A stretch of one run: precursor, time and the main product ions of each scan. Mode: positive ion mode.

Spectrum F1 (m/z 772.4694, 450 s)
89.0579[1]
133.0851[1]
226.9503[1]
307.2619[6]
308.2685[1]
309.2775[1]
706.4279[2]
706.9348[1]
768.7950[1]
769.4233[1]
769.4687[1]
772.4673[100]

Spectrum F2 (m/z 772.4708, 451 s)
89.0594[1]
133.0833[2]
158.9628[1]
226.9512[2]
307.2622[5]
308.2719[1]
706.4242[4]
706.9297[2]
707.4325[2]
724.4286[1]
769.4690[1]
770.4547[1]
772.4676[100]

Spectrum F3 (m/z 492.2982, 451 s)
71.0846[12]
89.0593[11]
265.0804[15]
266.0862[13]
489.8093[20]
492.2926[100]

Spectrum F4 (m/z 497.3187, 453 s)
90.9758[5]
128.9511[5]
158.9627[8]
226.9503[4]
497.3175[100]

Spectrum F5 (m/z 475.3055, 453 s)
85.1007[1]
103.0748[1]
473.3446[1]
475.3047[100]

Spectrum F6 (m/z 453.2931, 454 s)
103.0760[2]
453.2914[100]

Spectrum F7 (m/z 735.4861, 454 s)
305.2468[1]
507.2720[1]
706.4256[2]
706.9298[1]
732.4943[1]
733.4605[1]
733.9549[1]
735.4858[100]

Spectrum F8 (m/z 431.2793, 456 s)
90.9769[4]
158.9636[3]
226.9476[2]
428.7619[2]
429.3212[2]
431.2791[100]

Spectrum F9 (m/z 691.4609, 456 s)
133.0837[2]
158.9586[3]
216.9186[3]
226.9505[3]
305.2480[4]
307.2569[2]
647.3772[2]
662.4034[2]
662.9017[4]
689.4240[12]
689.9268[6]
691.4608[100]

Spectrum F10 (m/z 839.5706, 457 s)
226.9504[1]
772.4673[1]
772.9587[1]
773.4629[1]
836.5076[1]
837.0007[1]
839.5704[100]

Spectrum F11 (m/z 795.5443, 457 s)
794.4789[1]
794.9817[2]
795.5446[100]

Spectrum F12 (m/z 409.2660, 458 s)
409.2664[100]

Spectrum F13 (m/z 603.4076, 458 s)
133.0834[2]
200.9489[2]
216.9197[1]
226.9504[2]
283.2647[2]
311.2934[2]
558.6714[1]
578.6844[2]
600.4114[7]
600.6875[2]
601.3701[6]
603.4075[100]

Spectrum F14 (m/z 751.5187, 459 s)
750.4581[1]
750.9547[1]
751.5182[100]

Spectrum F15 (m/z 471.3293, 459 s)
128.9505[1]
200.9521[2]
468.3366[10]
469.3440[4]
471.3293[100]

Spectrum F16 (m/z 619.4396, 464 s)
393.9713[1]
455.9855[1]
475.9904[1]
477.9871[1]
540.0060[3]
558.0165[1]
619.4395[100]

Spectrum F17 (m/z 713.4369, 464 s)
140.0658[2]
158.9660[3]
216.9197[1]
226.9481[1]
283.2638[3]
307.2630[4]
310.9218[1]
711.4650[14]
713.4372[100]

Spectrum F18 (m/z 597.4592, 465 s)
85.0988[36]
89.0578[56]
103.0748[63]
133.0842[18]
147.1026[33]
177.1116[22]
200.9512[100]
258.9093[17]
309.2761[44]
553.3398[17]

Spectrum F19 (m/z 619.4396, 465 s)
331.9536[1]
393.9716[2]
413.9786[1]
415.9725[1]
455.9898[2]
475.9927[2]
477.9902[4]
540.0053[10]
541.0054[1]
558.0156[3]
596.6942[2]
597.0262[1]
597.3593[1]
619.4398[100]

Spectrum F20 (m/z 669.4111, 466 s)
200.9530[1]
216.9222[1]
307.2598[1]
479.3343[1]
626.7096[1]
667.4315[2]
669.4104[100]

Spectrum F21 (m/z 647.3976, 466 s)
307.2622[2]
308.2667[1]
647.3973[100]

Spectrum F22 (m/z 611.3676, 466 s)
128.9522[6]
200.9535[36]
216.9229[6]
307.2605[32]
309.2741[7]
393.2102[6]
437.2358[6]
481.2692[6]
515.3215[6]
567.3424[19]
567.6758[14]
568.0044[7]
609.3965[100]
611.3661[78]

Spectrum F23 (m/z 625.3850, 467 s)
307.2644[2]
331.9515[1]
393.9708[2]
413.9798[1]
415.9716[1]
455.9842[2]
475.9930[2]
477.9902[2]
540.0062[6]
541.0077[1]
558.0183[3]
622.0289[54]
623.0322[14]
625.3846[100]

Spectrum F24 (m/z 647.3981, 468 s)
128.9514[1]
174.9555[1]
200.9509[2]
307.2602[3]
581.3586[6]
581.8588[4]
582.3632[1]
647.3987[100]

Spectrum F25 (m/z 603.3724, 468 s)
307.2615[2]
603.3713[100]

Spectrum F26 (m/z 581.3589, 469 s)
307.2626[1]
581.3585[100]

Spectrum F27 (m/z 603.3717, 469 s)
200.9529[1]
307.2619[2]
537.3293[1]
559.3412[1]
603.3715[100]

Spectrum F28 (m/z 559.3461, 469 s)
133.0857[1]
307.2622[2]
308.2650[1]
559.3453[100]

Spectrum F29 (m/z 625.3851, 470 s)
331.9559[2]
351.9605[2]
393.9733[3]
455.9883[2]
475.9942[2]
477.9905[5]
540.0069[13]
541.0086[3]
558.0161[3]
559.3457[10]
559.8484[6]
622.0289[100]
623.0312[27]
625.3860[6]

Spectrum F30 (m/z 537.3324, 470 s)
95.0839[1]
133.0845[1]
307.2611[2]
537.3318[100]

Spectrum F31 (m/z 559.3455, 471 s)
307.2623[1]
308.2659[1]
559.3455[100]

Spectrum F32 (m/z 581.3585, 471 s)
128.9524[2]
248.8757[1]
307.2593[2]
515.3207[9]
515.8216[6]
516.3193[4]
581.3568[100]

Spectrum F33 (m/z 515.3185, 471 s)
95.0842[1]
133.0856[1]
307.2630[2]
308.2648[1]
515.3185[100]

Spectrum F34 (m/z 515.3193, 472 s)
307.2626[1]
515.3183[100]

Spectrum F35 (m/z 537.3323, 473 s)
80.9476[1]
200.9527[4]
206.8892[1]
262.9247[1]
471.2858[3]
535.3229[1]
537.3306[100]

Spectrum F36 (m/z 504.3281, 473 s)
81.0732[13]
95.0847[30]
109.0998[16]
123.1166[11]
135.1156[22]
307.2648[100]
308.2647[24]
393.2096[15]
437.2491[11]
471.2904[86]
471.7936[45]
472.2929[18]
501.3740[67]
502.3776[53]

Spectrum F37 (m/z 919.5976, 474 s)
919.5973[100]

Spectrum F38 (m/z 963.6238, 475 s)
140.0677[1]
158.9625[1]
200.9558[1]
226.9506[2]
308.2668[1]
831.5438[5]
832.5465[1]
875.5949[1]
876.5648[1]
877.5725[1]
959.5958[1]
961.5938[2]
963.6235[100]

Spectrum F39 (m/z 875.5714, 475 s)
875.5708[100]

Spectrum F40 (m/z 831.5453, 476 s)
831.5449[100]

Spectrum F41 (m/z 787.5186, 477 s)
787.5188[100]

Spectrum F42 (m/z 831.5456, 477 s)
226.9497[1]
831.5444[100]

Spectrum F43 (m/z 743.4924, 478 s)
743.4920[100]

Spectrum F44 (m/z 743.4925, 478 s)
743.4925[100]

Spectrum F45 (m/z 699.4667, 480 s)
699.4665[100]

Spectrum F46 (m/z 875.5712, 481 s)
875.5714[100]

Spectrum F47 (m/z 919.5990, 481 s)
158.9666[1]
177.1130[1]
200.9490[1]
226.9537[2]
307.2645[1]
370.8885[1]
787.5264[2]
832.5390[1]
916.0460[1]
917.5940[1]
919.5990[100]

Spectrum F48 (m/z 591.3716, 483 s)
80.9469[2]
133.0834[3]
190.9235[2]
200.9518[4]
283.2631[5]
307.2630[22]
308.2649[5]
588.3558[2]
589.4377[5]
591.3713[100]

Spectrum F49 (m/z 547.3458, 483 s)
283.2625[5]
284.2686[1]
307.2626[1]
547.3449[100]

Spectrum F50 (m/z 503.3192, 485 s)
283.2624[6]
284.2655[1]
503.3185[100]

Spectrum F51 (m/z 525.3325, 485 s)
283.2621[3]
284.2672[1]
523.3599[29]
525.3315[100]

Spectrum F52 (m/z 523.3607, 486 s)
194.9303[9]
283.2617[22]
521.3333[9]
523.3608[100]

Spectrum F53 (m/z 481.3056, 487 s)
90.9746[1]
283.2622[6]
284.2681[2]
479.3311[3]
481.3051[100]

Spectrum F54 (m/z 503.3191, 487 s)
283.2632[4]
501.3758[3]
503.3184[100]

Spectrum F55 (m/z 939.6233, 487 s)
226.9467[1]
283.2600[1]
939.6235[100]

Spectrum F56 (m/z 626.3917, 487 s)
216.9239[1]
309.2785[2]
414.9763[1]
478.9916[1]
485.2733[1]
541.0096[1]
542.0092[1]
622.0229[1]
623.0317[17]
623.4111[1]
624.0355[4]
626.3932[100]

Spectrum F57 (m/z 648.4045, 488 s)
158.9628[4]
174.9545[7]
190.9213[4]
200.9504[7]
226.9480[3]
307.2625[11]
582.3711[18]
582.8718[9]
583.3673[4]
613.3975[3]
627.3792[3]
646.3915[6]
646.8857[3]
648.4025[100]

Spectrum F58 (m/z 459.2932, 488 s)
283.2631[9]
284.2685[3]
459.2918[100]

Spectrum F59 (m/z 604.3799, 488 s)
128.9501[1]
200.9525[1]
309.2768[2]
310.2818[1]
582.6922[1]
604.3792[100]

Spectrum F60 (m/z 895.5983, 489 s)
158.9621[1]
226.9483[1]
284.2692[1]
895.5972[100]

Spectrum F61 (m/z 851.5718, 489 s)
851.5715[100]

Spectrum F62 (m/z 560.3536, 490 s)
309.2783[3]
310.2822[1]
560.3528[100]

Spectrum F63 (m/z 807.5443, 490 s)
807.5451[100]

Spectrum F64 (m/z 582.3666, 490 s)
128.9509[1]
200.9509[2]
309.2798[2]
516.3259[1]
580.3474[1]
582.3657[100]

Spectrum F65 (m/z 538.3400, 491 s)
200.9511[1]
309.2787[3]
310.2814[1]
538.3394[100]

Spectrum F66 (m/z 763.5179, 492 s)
763.5179[100]

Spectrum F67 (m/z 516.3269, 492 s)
309.2778[3]
310.2802[1]
516.3259[100]

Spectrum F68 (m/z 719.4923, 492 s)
719.4918[100]

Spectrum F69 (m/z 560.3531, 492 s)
90.9746[8]
218.9180[5]
494.3109[25]
494.8134[17]
495.3107[5]
557.3544[10]
558.8411[5]
560.3532[100]

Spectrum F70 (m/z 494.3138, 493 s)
309.2779[4]
310.2795[1]
494.3133[100]

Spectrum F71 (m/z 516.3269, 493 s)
309.2772[3]
310.2858[1]
516.3262[100]

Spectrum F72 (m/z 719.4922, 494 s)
719.4922[100]

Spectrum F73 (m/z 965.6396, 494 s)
309.2790[1]
965.6393[100]

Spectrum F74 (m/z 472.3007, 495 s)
195.0964[1]
200.9517[3]
309.2786[9]
310.2855[1]
472.2995[100]

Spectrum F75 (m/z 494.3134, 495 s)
90.9762[5]
158.9663[2]
309.2856[2]
494.3135[100]

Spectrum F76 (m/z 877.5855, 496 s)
877.5866[100]

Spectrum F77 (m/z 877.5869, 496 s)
877.5864[100]

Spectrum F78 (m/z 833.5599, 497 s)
833.5607[100]

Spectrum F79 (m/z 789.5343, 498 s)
789.5345[100]

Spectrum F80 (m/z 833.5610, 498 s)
833.5613[100]

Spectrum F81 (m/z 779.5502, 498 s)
133.0842[1]
307.2632[1]
309.2790[9]
776.5236[2]
776.9639[1]
777.4738[1]
777.5320[1]
779.5492[100]

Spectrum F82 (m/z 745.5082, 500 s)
745.5084[100]

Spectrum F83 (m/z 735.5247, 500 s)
309.2783[2]
732.4894[1]
735.5242[100]

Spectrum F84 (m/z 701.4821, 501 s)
701.4822[100]

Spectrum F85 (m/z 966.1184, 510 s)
158.9641[4]
200.9537[3]
226.9490[16]
307.2622[10]
308.2672[5]
352.9275[3]
362.9266[5]
488.8875[4]
899.5886[4]
963.6262[9]
964.5872[5]
966.1208[100]

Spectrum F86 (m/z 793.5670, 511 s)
158.9618[1]
200.9515[3]
226.9487[3]
790.5308[2]
790.9997[1]
791.5215[2]
793.5670[100]

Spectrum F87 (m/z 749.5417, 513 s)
90.9775[1]
158.9608[2]
200.9509[3]
216.9180[1]
226.9497[3]
342.8753[1]
746.4600[1]
746.5303[2]
747.4984[2]
747.9580[1]
749.5403[100]

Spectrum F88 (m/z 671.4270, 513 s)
128.9539[4]
158.9637[7]
200.9528[21]
216.9212[10]
226.9513[8]
311.2940[5]
515.3184[5]
667.9271[5]
671.4283[100]

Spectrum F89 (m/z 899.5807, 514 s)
133.0835[4]
158.9615[8]
200.9506[5]
216.9233[5]
226.9499[12]
307.2631[15]
352.9081[8]
420.8875[4]
488.8825[3]
624.8733[4]
896.5399[6]
897.5430[4]
897.6292[3]
899.5833[100]

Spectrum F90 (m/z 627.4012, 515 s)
128.9544[1]
158.9624[1]
216.9243[4]
226.9480[3]
311.2910[2]
479.9963[2]
607.3939[1]
623.8886[2]
624.0329[9]
624.4003[4]
625.4135[1]
627.4004[100]

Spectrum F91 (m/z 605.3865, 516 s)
200.9507[10]
216.9256[1]
226.9513[1]
311.2914[2]
336.9233[2]
463.2523[1]
602.3710[1]
605.3878[100]

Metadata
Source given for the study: Marine Sediment
Instrument: impact
Material: marine reef sediment
Extract: 50% methanol
Method: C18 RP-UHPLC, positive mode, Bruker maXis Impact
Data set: SEED Sediment Samples Dec 2018
Repository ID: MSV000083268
